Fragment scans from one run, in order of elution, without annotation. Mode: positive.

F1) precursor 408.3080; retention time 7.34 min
81.0186 100
94.0264 19
95.0336 11
137.0789 5
150.0911 6
164.1034 6
178.1189 20
192.1359 7
220.1640 5
221.1712 6
222.1750 6
250.1775 38
251.1826 6
362.2980 8

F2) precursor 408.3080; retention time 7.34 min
57.0706 29
81.0193 47
82.0218 29
85.1001 35
94.0260 100
96.0377 28
108.0415 16
199.1339 18
206.1513 12
263.1751 27
291.1316 13
306.1749 26
309.2505 32
331.0168 27

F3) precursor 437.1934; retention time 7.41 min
55.0529 73
57.0710 75
69.0723 58
86.0969 100
105.0694 61
119.0846 100
152.0339 51
154.0764 46
163.9890 28
185.0388 28
220.1068 30
222.1256 35
227.1598 39
288.1122 71

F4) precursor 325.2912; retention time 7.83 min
57.0160 9
58.9956 13
59.0316 100
73.0631 9
75.0264 86
77.0400 21
79.0532 10
104.0555 7
105.0677 19
129.0727 10
195.1130 16
210.1005 14
224.1416 9
294.0129 16

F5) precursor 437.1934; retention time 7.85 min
88.0746 29
119.0841 56
158.1095 59
230.2486 66
234.0760 7
234.1261 29
286.8178 17
296.1512 16
303.1254 23
437.1893 100

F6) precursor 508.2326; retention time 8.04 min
81.0429 18
98.0198 18
98.0419 100
99.0436 33
126.0730 67
156.0279 16
200.0218 11
200.0411 12
260.0556 11
268.2556 18
286.0870 15
310.0953 18
401.1581 18
451.2165 14

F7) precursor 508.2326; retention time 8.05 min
73.0469 40
75.0246 7
98.0416 100
99.0420 16
112.0370 10
114.0664 12
135.1053 11
171.0775 9
172.0584 20
215.0002 9
217.0149 7
232.2047 7
304.0626 7
325.2752 7

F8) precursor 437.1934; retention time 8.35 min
72.0889 45
87.0254 31
103.0385 33
119.0847 100
159.0809 17
175.1127 55
188.0913 50
255.1440 45
275.1538 38
298.2484 56
325.1649 33
358.1800 19
424.2948 59
437.1887 74

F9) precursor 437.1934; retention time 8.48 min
81.0692 37
82.0719 44
85.1013 26
132.0800 28
135.0815 22
146.0605 13
177.1273 29
188.1192 17
226.1329 21
228.1782 25
245.1133 23
297.1037 17
397.2539 44
437.1897 100

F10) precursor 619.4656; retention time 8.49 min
89.0589 3
110.0357 5
123.0783 6
152.0806 5
163.1079 4
196.0721 4
266.1717 4
283.2590 5
335.1779 4
345.9051 5
354.2989 3
525.2863 3
603.4055 3
619.4646 100

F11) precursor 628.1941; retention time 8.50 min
73.0470 16
223.0633 42
225.0631 8
281.0508 24
297.0809 14
341.0183 13
355.0692 100
356.0709 29
357.0693 27
371.1005 81
372.1017 31
373.1003 18
429.0880 21
445.1205 9

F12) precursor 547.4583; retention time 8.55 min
530.4317 100
531.4341 39
532.4388 5

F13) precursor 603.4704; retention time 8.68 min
161.0978 2
193.1164 2
207.1010 7
208.1031 3
263.1646 14
275.1711 3
291.1684 5
296.2551 3
321.1769 2
324.2865 3
382.2913 3
475.2305 3
544.3882 2
603.4703 100

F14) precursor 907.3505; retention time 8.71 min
907.3504 100

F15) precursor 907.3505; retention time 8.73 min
83.0483 1
86.0977 1
311.2935 1
415.1439 1
496.6886 1
516.1957 1
907.3498 100

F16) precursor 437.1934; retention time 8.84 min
58.0652 79
72.0440 63
79.0534 55
81.0707 50
85.0655 100
86.0965 61
91.0543 81
121.1026 35
125.0937 27
184.1695 58
236.1077 79
322.1557 40
331.1365 26

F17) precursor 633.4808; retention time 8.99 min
233.1160 3
250.1781 2
252.1561 3
311.2955 1
321.1791 2
322.1801 2
327.2283 2
349.2094 1
363.1791 1
371.2269 1
382.3308 2
566.3970 1
581.2361 1
633.4805 100

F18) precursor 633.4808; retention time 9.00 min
73.0287 2
152.1185 1
190.8995 1
225.2205 2
250.1813 2
251.1783 1
252.1541 1
265.1662 2
311.2910 3
321.1758 7
322.1807 1
382.3302 6
383.3349 2
633.4808 100

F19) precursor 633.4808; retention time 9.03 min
83.0860 2
133.0847 8
250.1747 3
252.1570 3
311.2935 3
321.1766 7
322.1778 4
349.2038 2
380.2976 3
382.3302 3
410.3158 2
469.3633 4
597.5623 2
633.4812 100

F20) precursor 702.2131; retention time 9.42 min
223.0633 43
281.0518 27
282.0505 14
297.0834 47
298.0874 15
355.0704 100
357.0647 33
371.1018 60
372.0993 50
373.0994 19
429.0855 33
431.0893 21
445.1159 32
446.1190 21

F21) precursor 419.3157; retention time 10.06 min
57.0703 38
71.0861 63
85.1011 38
86.1033 8
149.0233 100
150.0260 6

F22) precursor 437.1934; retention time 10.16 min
57.0706 26
69.0677 23
72.0441 30
77.0058 47
85.1017 53
87.0433 42
113.0785 4
163.1152 16
184.1747 8
230.2469 10
361.9719 46
366.3765 18
422.3979 20
437.1888 100

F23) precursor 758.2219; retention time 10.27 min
147.0643 23
221.0840 49
222.0855 20
281.0511 100
282.0512 37
341.0187 24
355.0685 37
415.0369 21
429.0888 52
430.0877 24
503.1079 68
504.1087 43
505.1072 25
758.2200 55

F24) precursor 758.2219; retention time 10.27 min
73.0469 100
147.0653 84
148.0664 22
207.0317 55
221.0837 63
281.0503 92
282.0518 46
283.0494 23
326.9656 25
341.0179 62
342.0170 27
343.0179 15
355.0693 17
415.0364 30

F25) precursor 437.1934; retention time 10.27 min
72.0446 100
89.0593 66
123.0450 66
182.9882 33
184.1559 33
230.2489 63
361.9677 32
369.2090 60
437.1960 51

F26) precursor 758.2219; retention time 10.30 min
73.0465 17
147.0659 19
221.0841 26
281.0508 100
282.0530 28
341.0182 21
355.0685 33
357.0653 13
429.0885 46
430.0892 16
503.1073 52
504.1073 34
505.1068 13
758.2199 35

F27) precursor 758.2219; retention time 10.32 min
73.0469 70
147.0656 69
148.0668 13
207.0322 34
221.0842 41
266.9995 12
281.0514 100
282.0514 25
326.9654 14
341.0186 50
342.0187 20
355.0695 15
415.0353 18
416.0361 11

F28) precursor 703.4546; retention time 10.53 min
398.1050 1
703.4554 100

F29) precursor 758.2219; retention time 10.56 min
147.0651 43
251.1564 24
281.0497 70
355.0691 52
415.0364 27
418.0310 19
429.0835 33
430.0867 59
503.1057 100
504.1351 43
505.1097 23
661.5090 37
741.7454 46
758.2195 31

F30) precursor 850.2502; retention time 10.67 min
73.0469 51
147.0659 17
207.0322 14
223.0631 20
266.9990 34
281.0515 49
282.0526 13
341.0178 54
342.0184 21
343.0179 12
355.0706 100
356.0701 41
357.0683 19
429.0887 15

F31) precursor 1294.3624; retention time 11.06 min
221.0834 21
281.0492 20
355.0696 94
356.0704 27
371.1016 100
372.1029 53
373.0977 21
429.0884 68
430.0883 26
445.1195 66
446.1193 30
503.1067 41
519.1361 21
1294.3572 29

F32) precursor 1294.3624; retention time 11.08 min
281.0517 18
355.0685 50
356.0699 15
371.1017 100
372.1010 35
429.0891 58
431.0868 15
445.1193 58
446.1199 25
447.1185 21
503.1055 18
504.1074 15
519.1362 15
1294.3580 23

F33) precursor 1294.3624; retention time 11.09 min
73.0470 43
147.0657 20
207.0321 12
221.0844 15
266.9978 33
268.0002 10
281.0507 42
282.0500 15
341.0181 59
342.0165 22
355.0692 100
356.0701 46
357.0686 15
429.0881 21

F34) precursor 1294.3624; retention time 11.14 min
221.0842 21
281.0502 18
355.0698 72
357.0656 15
371.1014 100
372.1001 28
429.0885 54
430.0889 32
445.1195 65
446.1212 33
503.1070 22
519.1383 15
1261.3258 20
1294.3595 29

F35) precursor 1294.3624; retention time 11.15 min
73.0467 69
147.0661 26
207.0323 19
221.0834 20
223.0634 16
266.9984 35
281.0504 45
341.0182 86
342.0184 21
343.0149 15
355.0699 100
356.0720 39
357.0678 20
429.0901 17

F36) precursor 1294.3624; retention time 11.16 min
73.0470 67
147.0656 40
207.0320 27
221.0833 29
223.0649 16
266.9986 49
281.0509 55
282.0511 18
341.0178 82
342.0182 18
355.0704 100
356.0697 36
357.0694 22
429.0887 25

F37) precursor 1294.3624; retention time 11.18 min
221.0837 18
281.0515 54
341.0172 21
355.0695 100
356.0711 28
357.0677 17
371.1017 68
372.1012 21
429.0893 42
430.0889 21
431.0864 19
445.1182 29
446.1194 13
503.1069 14

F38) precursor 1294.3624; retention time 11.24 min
73.0469 61
147.0660 18
221.0841 27
223.0623 11
266.9993 41
281.0510 54
282.0503 17
341.0178 75
342.0177 24
343.0176 11
355.0699 100
356.0703 32
357.0663 16
429.0873 16

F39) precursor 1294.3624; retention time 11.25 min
355.0701 67
356.0709 21
371.1021 100
372.1019 20
373.1027 20
429.0887 49
430.0895 23
445.1200 67
446.1213 27
447.1221 28
503.1064 34
504.1083 20
519.1398 23
1294.3610 24

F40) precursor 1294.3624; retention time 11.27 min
221.0829 13
281.0512 18
355.0696 53
356.0695 13
371.1020 100
372.1020 35
429.0877 45
430.0892 17
445.1199 52
503.1059 22
519.1404 11
1260.3296 9
1262.3212 10
1294.3623 30

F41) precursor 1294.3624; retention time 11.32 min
281.0512 22
355.0688 80
356.0711 33
371.1009 100
372.1011 46
429.0882 64
430.0883 21
445.1194 89
446.1211 23
503.1064 34
504.1112 19
1261.3241 21
1262.3252 19
1294.3601 48

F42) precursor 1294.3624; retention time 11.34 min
221.0854 14
281.0506 18
355.0690 56
356.0689 22
371.1012 100
372.1015 38
429.0875 53
430.0879 15
445.1212 68
446.1196 29
503.1065 51
504.1048 16
1261.3251 19
1294.3605 28

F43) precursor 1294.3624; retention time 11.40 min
221.0840 11
281.0511 22
355.0700 54
356.0702 14
371.1014 100
372.1019 27
429.0872 46
430.0898 13
445.1210 67
446.1192 17
503.1085 20
504.1075 11
1262.3229 11
1294.3607 26

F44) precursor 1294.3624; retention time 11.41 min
73.0469 47
147.0656 28
207.0329 13
223.0633 12
266.9989 37
281.0511 56
282.0504 13
341.0179 76
342.0180 21
343.0150 12
355.0701 100
356.0707 36
357.0681 22
429.0880 12

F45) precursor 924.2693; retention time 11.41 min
73.0468 47
147.0653 16
223.0638 21
266.9983 19
281.0511 38
341.0179 50
342.0190 15
343.0152 14
355.0705 100
356.0707 43
357.0672 17
371.1012 15
429.0889 19
430.0911 11

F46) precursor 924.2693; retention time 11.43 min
223.0618 17
281.0518 17
297.0847 9
355.0700 49
356.0727 13
371.1015 100
372.1017 38
373.0999 18
429.0886 60
430.0905 12
431.0885 10
445.1189 43
446.1185 18
447.1179 12

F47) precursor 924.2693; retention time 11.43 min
73.0463 35
147.0654 29
221.0847 13
223.0648 16
266.9998 20
281.0510 37
341.0193 48
342.0206 16
343.0164 18
355.0700 100
356.0710 26
357.0676 24
429.0873 22
430.0900 17

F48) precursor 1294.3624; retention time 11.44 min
281.0491 18
355.0704 69
371.1017 100
372.1006 29
429.0883 57
430.0884 17
445.1189 73
446.1201 29
503.1062 36
504.1073 18
519.1373 12
1260.3259 21
1261.3253 17
1294.3617 36

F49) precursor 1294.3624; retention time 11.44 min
221.0842 19
281.0512 38
297.0819 10
341.0178 37
355.0702 100
356.0713 31
357.0683 18
371.1011 57
372.1022 21
429.0887 60
430.0891 22
431.0851 15
445.1194 21
446.1192 15

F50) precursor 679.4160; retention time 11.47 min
119.0852 3
120.0893 2
386.8696 1
411.2450 1
417.3300 2
507.3271 1
553.3834 1
579.6590 1
644.4409 2
665.5875 1
679.4142 100

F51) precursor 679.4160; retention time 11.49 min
119.0837 5
141.1634 2
177.1658 9
294.2466 8
563.5330 3
623.3896 2
679.4142 100

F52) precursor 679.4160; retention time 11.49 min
57.0710 47
99.0786 6
119.0845 100
159.1160 23
191.1771 29
221.0819 5
259.2413 42
395.0710 61
494.2592 5
513.2009 7
679.4096 97

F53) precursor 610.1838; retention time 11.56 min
73.0468 12
221.0841 54
222.0855 9
223.0815 4
267.0002 10
281.0516 20
282.0515 10
355.0699 100
356.0702 49
357.0696 28
415.0346 9
416.0352 5
490.0569 6
610.1788 13

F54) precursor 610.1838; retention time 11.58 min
73.0472 27
221.0842 43
222.0841 11
266.9990 11
281.0493 36
282.0497 9
311.2960 7
355.0699 100
356.0686 42
357.0669 54
358.0662 8
371.1010 7
489.0523 7
610.1843 7

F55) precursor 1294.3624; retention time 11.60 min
281.0511 13
355.0696 64
356.0696 17
371.1018 100
372.1012 35
429.0883 47
430.0899 17
445.1191 61
446.1204 26
447.1184 14
503.1072 33
504.1079 17
1261.3210 15
1294.3630 20

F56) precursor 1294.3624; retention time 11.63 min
221.0830 15
281.0501 16
355.0704 55
356.0688 20
371.1019 100
372.1016 27
429.0883 46
430.0902 21
445.1196 64
446.1189 33
447.1192 13
503.1060 28
504.1065 16
1294.3627 20

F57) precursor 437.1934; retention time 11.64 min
73.0278 87
110.0698 46
147.0535 37
154.0782 79
213.2063 100
213.2474 5
262.0770 13
304.1213 24
363.9721 20
437.1902 73

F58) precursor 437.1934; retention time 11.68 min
162.1277 32
201.0801 27
201.1093 2
253.1041 54
271.2029 30
361.9735 23
395.3760 11
413.2687 32
437.1888 100

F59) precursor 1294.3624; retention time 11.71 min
281.0501 15
355.0703 74
356.0697 16
371.1016 100
372.1028 25
373.0991 17
429.0890 52
430.0884 20
445.1196 66
446.1212 26
503.1067 28
504.1066 18
1260.3199 15
1294.3618 31

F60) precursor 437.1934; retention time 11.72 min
303.1203 3
437.1949 100

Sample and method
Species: Tunicata
Acquired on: 6545 Q-TOF LC/MS
Study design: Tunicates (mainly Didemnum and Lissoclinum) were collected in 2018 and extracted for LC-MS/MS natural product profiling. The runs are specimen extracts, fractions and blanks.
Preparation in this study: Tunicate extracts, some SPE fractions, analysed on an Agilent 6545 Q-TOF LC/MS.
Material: tunicate
Method: Agilent 6545 Q-TOF LC/MS
Data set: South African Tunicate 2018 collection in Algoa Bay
